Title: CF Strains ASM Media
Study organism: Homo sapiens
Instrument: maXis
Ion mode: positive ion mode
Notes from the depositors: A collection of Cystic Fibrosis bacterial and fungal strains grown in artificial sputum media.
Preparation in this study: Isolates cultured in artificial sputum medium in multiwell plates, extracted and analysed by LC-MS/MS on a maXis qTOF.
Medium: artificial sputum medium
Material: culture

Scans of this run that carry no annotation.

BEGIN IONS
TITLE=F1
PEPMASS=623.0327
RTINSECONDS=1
137.0199 6
204.9752 10
247.9352 10
248.9781 7
252.9301 5
268.9984 8
269.9378 9
271.9352 9
287.9450 6
289.9416 9
291.9376 8
310.3199 5
331.9525 13
333.9478 8
349.9639 9
351.9572 6
352.9464 11
353.0087 5
353.9716 8
391.9726 8
393.9742 13
396.0307 6
413.9803 8
415.9766 16
455.9861 11
456.9774 6
473.9926 8
475.9937 18
477.9897 28
478.9859 11
540.0076 52
541.0141 8
556.9168 7
558.0156 25
559.0182 9
623.0305 100
END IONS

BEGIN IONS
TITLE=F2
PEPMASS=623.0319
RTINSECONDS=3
65.9091 10
105.9904 9
125.9963 12
132.9849 8
161.1125 9
185.0332 9
207.9894 8
248.9920 9
269.9401 12
287.9465 8
289.9441 11
289.9830 8
290.9401 10
291.9402 11
299.9619 8
311.9521 8
319.1750 10
329.9558 10
331.9525 22
351.9591 15
352.0232 8
352.9471 9
393.9739 28
395.9652 9
411.9824 9
414.9772 10
415.9722 21
455.9910 19
457.9833 13
475.9936 34
477.9944 33
521.0086 8
540.0081 92
541.0092 22
558.0187 39
623.0339 100
END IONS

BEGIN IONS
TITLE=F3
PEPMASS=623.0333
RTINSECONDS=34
96.9223 9
99.9914 8
100.0212 11
125.9913 6
127.0019 9
204.9798 9
274.9368 5
289.9425 11
290.9272 5
291.9440 7
309.9600 7
331.9532 21
332.9361 14
333.9513 6
336.9522 5
351.1623 8
351.9604 16
372.9464 8
393.9672 13
413.9694 15
415.9729 21
435.0544 10
442.1125 6
455.9922 14
457.9835 8
475.9961 29
477.9905 41
478.9799 6
498.0187 9
540.0062 100
541.0085 9
558.0184 23
600.8525 8
619.1302 9
623.0319 88
END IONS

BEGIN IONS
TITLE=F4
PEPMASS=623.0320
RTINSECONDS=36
123.9956 7
167.9997 16
204.9760 7
229.9650 9
247.9346 11
269.9407 8
287.9455 7
289.9471 10
290.9235 9
311.9515 10
331.9585 8
347.0508 7
351.9641 7
353.9542 15
373.9674 15
393.9738 24
394.0315 7
394.9643 7
399.4798 7
413.9803 24
415.9754 12
416.9526 7
416.9836 9
455.9910 17
457.9847 10
475.9937 15
477.9894 45
478.7036 9
478.9757 12
479.0479 11
496.0068 8
540.0052 97
541.0154 17
558.0165 47
558.0982 7
623.0330 100
END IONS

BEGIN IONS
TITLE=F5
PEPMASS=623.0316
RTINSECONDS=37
185.9460 9
188.0103 9
200.0258 8
206.9747 19
208.0182 10
227.9918 9
232.7649 8
245.9365 7
287.9490 12
288.9363 15
289.9436 14
290.9301 12
291.9384 11
314.1205 9
331.9556 18
333.9549 7
351.9624 8
371.9708 10
373.9618 8
391.9683 7
393.9795 10
413.9782 15
415.9723 17
434.9616 8
455.9908 34
464.5108 9
475.9999 27
477.0079 8
477.9890 29
493.9917 11
540.0087 100
541.0134 13
558.0181 38
615.7273 8
619.8925 11
623.0339 99
END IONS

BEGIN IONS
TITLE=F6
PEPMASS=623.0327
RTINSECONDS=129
125.9936 14
168.9518 9
185.9553 9
186.9677 9
191.9589 10
243.9599 8
287.9542 14
289.9489 10
292.9152 8
309.9497 8
329.9599 9
331.9536 13
332.9834 8
333.9544 8
351.9612 8
352.9365 8
353.9617 10
381.1370 9
391.9864 9
393.9722 33
399.7221 8
413.9775 22
415.9751 28
455.9865 30
457.9771 16
475.9928 27
477.9891 72
478.9838 12
496.0036 9
540.0062 82
541.0232 24
549.3011 9
558.0175 30
558.0780 12
559.0223 12
623.0323 100
END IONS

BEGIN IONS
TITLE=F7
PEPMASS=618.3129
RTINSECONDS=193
68.9963 29
84.0458 18
126.0070 19
161.0117 17
190.0354 21
199.1111 41
203.0708 18
205.0813 19
216.0970 18
227.1041 51
228.1491 27
229.0977 19
229.1217 20
247.0715 17
265.9477 18
277.1566 30
287.9489 18
291.9294 19
321.1528 17
336.9527 22
342.1680 71
354.9290 20
376.1974 25
383.3640 20
393.9725 47
398.9635 19
413.9818 20
416.9578 18
456.0391 18
457.9832 23
475.9945 31
477.9934 30
483.2163 19
538.0707 23
540.0030 100
558.0131 34
END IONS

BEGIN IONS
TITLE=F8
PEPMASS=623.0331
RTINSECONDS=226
99.9986 7
120.0807 15
177.2074 9
270.9870 11
274.9295 9
281.1153 8
292.9159 14
294.1411 8
311.9486 12
330.9370 8
330.9876 9
331.9695 9
333.9633 8
349.9675 8
351.9610 11
352.9338 12
358.1639 10
370.3596 8
393.9726 20
395.9614 10
413.9806 17
414.4286 8
414.9645 10
415.9785 12
416.9608 12
455.9855 17
457.9822 10
475.9969 19
477.9884 31
496.0039 8
540.0089 76
541.0071 15
558.0123 25
584.9813 8
620.8130 9
623.0329 100
END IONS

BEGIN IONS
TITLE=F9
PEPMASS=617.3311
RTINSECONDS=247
84.0804 23
86.1011 23
102.0594 22
116.0736 26
120.0825 32
132.1084 28
147.0973 26
167.0915 25
189.1213 31
236.9721 22
241.1026 30
247.1341 32
249.1250 79
253.1136 26
277.1168 100
278.1198 27
283.0252 26
284.1265 30
301.0891 26
301.1753 27
351.1699 23
366.7650 24
383.2435 24
390.2072 28
413.0582 27
422.2188 25
427.2701 29
435.1169 26
455.0654 26
465.0551 27
478.7696 39
484.2365 28
487.1879 23
525.9802 24
536.2835 45
603.3796 24
END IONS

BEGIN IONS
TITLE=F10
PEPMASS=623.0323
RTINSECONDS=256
152.1400 8
172.0797 9
190.9765 9
197.1098 9
236.1343 8
241.0995 9
245.9667 7
250.9172 7
288.9213 9
291.1421 8
303.6885 8
311.9524 9
315.8421 8
331.9583 18
333.9564 8
335.1526 9
336.9564 13
351.9697 14
353.9578 19
373.9682 8
374.9647 7
392.9670 7
393.9768 13
413.9814 14
415.9735 39
452.8968 8
455.9927 20
457.9814 8
475.9976 19
477.9933 20
511.9063 7
536.6976 9
540.0067 91
541.0027 15
558.0185 48
623.0330 100
END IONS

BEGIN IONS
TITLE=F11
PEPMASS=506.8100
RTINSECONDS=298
136.1115 70
157.1007 92
161.0999 68
173.0562 69
186.1271 82
187.0710 62
211.1086 69
241.1240 77
242.1685 82
252.9868 62
258.1125 65
264.0125 87
264.8659 73
271.0680 69
275.1184 62
277.2260 59
287.0825 68
289.1069 58
300.8577 85
301.1465 66
304.1700 72
326.7842 63
329.1746 68
331.8561 90
338.8782 61
349.7072 68
357.8842 70
359.8009 66
371.2093 100
389.0242 58
414.2711 66
415.2529 75
416.2232 59
471.2913 70
505.1997 76
505.2348 62
END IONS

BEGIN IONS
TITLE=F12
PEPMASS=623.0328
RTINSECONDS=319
125.9902 6
184.9672 6
247.9346 7
249.9042 6
253.9712 7
267.9413 12
274.9331 14
284.2034 7
287.9502 9
289.9471 7
291.9375 14
297.0428 7
310.0013 7
312.9342 6
329.9939 11
341.1803 6
353.9584 14
393.9709 18
395.9919 6
415.9731 14
435.9754 7
455.9858 12
456.9945 7
462.3111 7
469.0631 6
475.9921 21
477.9897 26
494.0475 6
513.8780 7
539.9443 7
540.0060 100
540.8454 7
541.0085 19
558.0142 32
559.7115 7
623.0324 43
END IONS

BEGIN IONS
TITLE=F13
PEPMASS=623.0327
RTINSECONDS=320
130.9980 7
148.9570 7
181.1266 7
185.9498 8
225.9970 7
247.9294 7
267.9384 10
271.9458 8
275.2964 8
287.2779 8
289.9373 8
307.0717 8
309.0429 7
311.0661 7
321.1953 7
331.9574 9
351.9570 15
373.9654 14
393.9727 21
413.9768 10
415.9770 19
436.0541 8
454.0775 8
455.9900 13
475.9954 11
477.9878 23
479.0009 9
492.8904 8
498.0052 9
516.1378 8
540.0090 67
541.0042 8
558.0176 36
601.2032 8
603.6183 9
623.0323 100
END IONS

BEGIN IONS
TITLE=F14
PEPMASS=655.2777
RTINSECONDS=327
109.1034 5
120.0826 6
131.0824 5
171.0956 4
177.1310 4
241.0720 4
257.2036 3
294.9707 4
355.2424 5
366.2478 6
366.9443 4
375.1692 4
379.2461 4
383.0649 4
385.8166 4
414.7208 4
420.0490 5
426.1618 4
430.1722 3
438.3035 4
456.2498 5
456.9506 3
490.2602 5
499.2891 4
545.0149 3
555.9985 3
560.2109 4
581.0369 3
583.2528 4
596.0005 5
596.2577 5
597.0977 3
621.1906 4
637.1309 3
640.9701 3
655.2773 100
END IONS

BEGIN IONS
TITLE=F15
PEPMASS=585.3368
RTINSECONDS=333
99.0493 15
115.0370 15
118.0693 14
123.1178 45
133.0490 16
139.0703 16
159.0649 35
163.0712 12
166.9859 12
176.0870 13
184.0408 12
184.0705 11
185.1671 13
202.1096 50
204.1115 11
216.1240 100
228.1296 12
234.1131 12
235.1941 12
242.1374 13
243.1406 13
256.2410 11
281.1517 12
284.1864 15
298.2052 11
313.1801 19
324.2219 26
336.8172 12
345.1791 14
357.1285 14
371.2190 43
372.2245 32
397.2376 13
558.0285 17
583.2484 12
585.3339 42
END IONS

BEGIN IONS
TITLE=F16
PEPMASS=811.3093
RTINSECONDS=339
110.0854 14
171.0147 9
184.0771 10
245.1068 10
313.0255 10
314.1132 13
328.9726 10
337.2481 14
343.2394 13
353.2027 14
357.9068 11
366.2319 13
383.0486 11
409.1741 22
410.1736 11
422.9948 9
425.1387 100
425.1931 14
425.2259 13
426.1397 45
426.2143 10
427.1325 30
427.1850 11
441.3459 10
444.1442 14
465.3463 11
536.1309 10
552.9642 10
572.8092 10
577.5909 13
631.1028 9
662.1268 12
680.9543 9
694.0052 10
731.1465 10
763.0549 10
END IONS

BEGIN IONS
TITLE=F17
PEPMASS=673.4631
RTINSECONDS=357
169.0889 8
175.1311 8
194.0353 9
234.1804 9
259.1069 8
286.1439 9
317.2014 13
319.2215 8
323.2903 9
325.1623 9
327.1332 9
335.2327 8
337.2376 13
339.2336 10
341.2072 93
341.2980 9
342.2125 11
342.2538 8
354.0479 9
355.2046 10
357.1995 26
358.1968 8
359.2173 100
360.2202 15
361.2507 8
363.1839 11
375.2017 8
385.2014 8
444.1823 8
453.1846 11
458.2216 9
464.3139 9
516.9561 8
639.4122 9
670.3009 8
671.7221 13
END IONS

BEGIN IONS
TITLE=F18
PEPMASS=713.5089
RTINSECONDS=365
282.2807 26
283.2812 5
297.2888 6
299.3074 100
300.3118 24
END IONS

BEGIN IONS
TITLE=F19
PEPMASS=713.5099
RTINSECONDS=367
280.2678 4
282.2806 31
283.2815 8
297.2891 6
299.3072 100
300.3092 31
END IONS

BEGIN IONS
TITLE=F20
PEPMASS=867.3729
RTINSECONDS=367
437.1902 17
438.1960 5
452.2921 4
453.1690 100
454.1726 32
455.1730 19
456.1722 5
END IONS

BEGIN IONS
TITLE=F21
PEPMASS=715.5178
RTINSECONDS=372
99.0810 9
115.0776 8
117.0952 10
157.1181 10
170.1450 9
175.1321 14
197.1348 8
213.1556 8
255.1160 8
282.2824 29
291.2335 9
299.3041 100
299.3598 8
300.3087 18
301.3071 10
324.1357 16
324.2557 8
328.2195 10
331.1721 10
351.1547 8
360.2498 8
379.0867 9
401.2775 8
408.1839 11
409.1885 8
437.1945 10
438.2070 12
439.1896 9
444.9699 9
456.8138 9
548.1833 9
576.5079 10
576.9892 10
577.5207 30
578.5356 8
581.0262 9
END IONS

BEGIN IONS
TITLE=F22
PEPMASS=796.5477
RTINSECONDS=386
115.0734 44
117.0930 41
157.1332 29
186.0855 30
204.0919 30
222.0283 41
232.1224 36
233.2322 47
325.3271 31
337.2387 64
359.2151 29
360.2236 48
366.0305 31
367.0276 48
367.1533 41
368.2511 58
399.2137 39
405.2336 52
405.2616 42
408.4131 34
439.3107 30
440.2278 30
465.1965 32
472.2113 44
480.1537 29
497.2917 29
511.2858 36
550.0377 37
582.8441 34
592.5204 29
600.1951 31
676.1805 30
702.4045 28
761.1732 31
793.5609 28
796.5414 100
END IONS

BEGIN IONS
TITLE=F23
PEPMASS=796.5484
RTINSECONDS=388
145.0552 38
175.1338 38
181.1403 34
228.1240 27
252.9587 32
264.1195 30
269.1572 28
325.3130 33
331.0495 26
332.1065 30
337.2376 38
337.2851 31
344.2903 29
352.2251 39
352.2922 32
359.2172 33
381.1995 27
415.0890 27
421.0230 33
429.1254 39
429.1625 32
433.9775 27
479.2789 33
483.2997 31
555.0096 30
579.2459 27
609.0181 28
623.3870 33
653.3743 27
670.9137 27
743.0584 30
755.2676 27
758.3354 27
794.4968 28
794.9451 32
796.5460 100
END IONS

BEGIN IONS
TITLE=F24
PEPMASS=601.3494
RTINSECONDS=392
120.0457 7
123.1121 6
135.0795 7
135.1198 6
187.1667 7
191.1445 7
193.1809 8
214.1004 7
228.9702 6
246.9877 6
282.2785 10
283.2866 9
285.1264 5
291.1528 8
291.2037 7
292.1883 7
321.1562 8
323.1614 100
324.1645 33
325.2130 9
335.1459 5
335.2260 7
339.2488 6
339.2957 6
340.3004 7
351.3382 7
351.3717 6
353.1738 6
363.0216 7
363.2565 6
430.2097 6
457.3972 6
520.2933 5
539.3406 7
578.3476 5
581.0422 7
END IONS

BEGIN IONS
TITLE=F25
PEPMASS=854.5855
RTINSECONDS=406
117.0908 36
175.1308 53
220.9275 39
243.1159 46
274.9751 80
285.0987 36
293.2280 34
303.9827 34
381.2415 41
390.2601 33
399.1895 34
429.2523 34
439.1019 47
444.1943 38
494.8295 37
520.5502 40
520.7271 34
541.0253 50
541.0761 40
549.2308 34
558.2071 32
573.4943 37
577.5191 47
578.5323 40
581.1746 35
635.6150 34
674.6145 35
678.9948 40
690.0829 37
794.6084 41
805.2333 32
809.0001 48
828.5724 35
837.6148 38
851.6358 36
854.5899 100
END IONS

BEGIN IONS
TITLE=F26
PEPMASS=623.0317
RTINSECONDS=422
85.1024 12
124.0798 13
131.0026 11
167.0221 13
167.9611 12
168.0075 13
186.9678 13
205.8934 17
264.1322 16
265.9478 13
294.8953 12
306.6645 12
310.8735 11
323.2486 14
324.2201 14
327.3390 16
329.9687 20
349.1166 12
351.9693 12
351.9770 13
352.9452 14
364.3894 12
390.4019 12
393.9706 19
415.9736 12
433.2032 14
443.2526 15
455.9800 19
475.9944 26
477.0009 13
477.9886 44
540.0076 76
558.0112 21
558.1080 12
559.0202 12
623.0332 100
END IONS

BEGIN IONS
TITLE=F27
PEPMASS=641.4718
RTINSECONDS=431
103.0397 11
109.1032 13
157.1207 13
160.1199 14
184.0734 14
186.9949 11
209.1493 10
216.0970 9
216.1437 15
222.0993 11
227.1963 10
235.9968 14
264.2820 11
277.1798 10
300.1721 12
326.2168 12
335.1488 9
335.2216 14
341.2095 22
341.2978 11
341.3492 13
343.2231 100
344.2287 53
344.2644 10
346.1959 10
347.2619 13
358.1590 9
420.2072 10
442.3197 11
459.0685 9
501.4182 9
507.9650 10
579.3172 9
621.4672 9
622.3447 11
639.3698 9
END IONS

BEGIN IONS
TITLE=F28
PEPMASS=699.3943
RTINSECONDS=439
86.0661 10
119.9672 10
123.0766 8
125.0094 8
184.0744 60
195.0714 12
200.1344 11
211.1265 10
238.1396 8
242.2873 10
266.1328 8
283.2863 8
315.1072 36
316.1094 13
327.1765 8
335.1892 9
339.2631 8
358.1970 8
361.2206 9
382.2240 15
397.1989 8
407.2807 51
408.2859 10
409.3058 8
419.1855 8
504.2593 11
520.5240 8
553.3436 14
554.3416 12
555.3250 8
576.4602 8
625.1702 9
631.1088 8
645.3103 9
695.4105 8
699.3942 100
END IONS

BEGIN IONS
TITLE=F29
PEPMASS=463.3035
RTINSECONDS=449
97.1004 10
109.0720 14
112.0484 9
127.0361 12
138.1179 10
139.1173 15
149.0079 9
156.0763 10
157.1007 10
173.0850 9
180.1168 11
187.1226 11
223.1399 9
250.1052 11
251.2351 11
269.1586 12
279.1789 7
279.2287 13
281.8623 11
285.0283 12
293.2145 6
298.2292 11
313.0501 13
323.3078 8
333.3315 9
335.1887 9
337.1635 8
346.1846 7
347.2172 7
353.2011 9
371.2049 8
372.2326 6
377.1950 6
405.2773 11
460.2600 10
463.3030 100
END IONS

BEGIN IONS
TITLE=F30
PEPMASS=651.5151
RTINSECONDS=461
126.0606 5
158.0190 6
174.9259 5
178.1269 5
185.1619 5
194.1210 5
213.2050 4
216.0999 4
230.1369 4
264.2750 12
277.1798 4
318.9550 5
319.1432 4
319.2242 5
320.2267 4
321.2422 33
322.1689 5
322.2480 9
323.1765 4
323.2567 100
324.0555 6
324.1372 4
324.2605 22
325.2398 5
325.2542 7
325.2602 12
326.2420 5
342.8347 4
351.2524 62
352.2555 20
355.1904 6
369.1787 4
459.3540 6
537.2595 5
551.3905 5
649.3925 6
END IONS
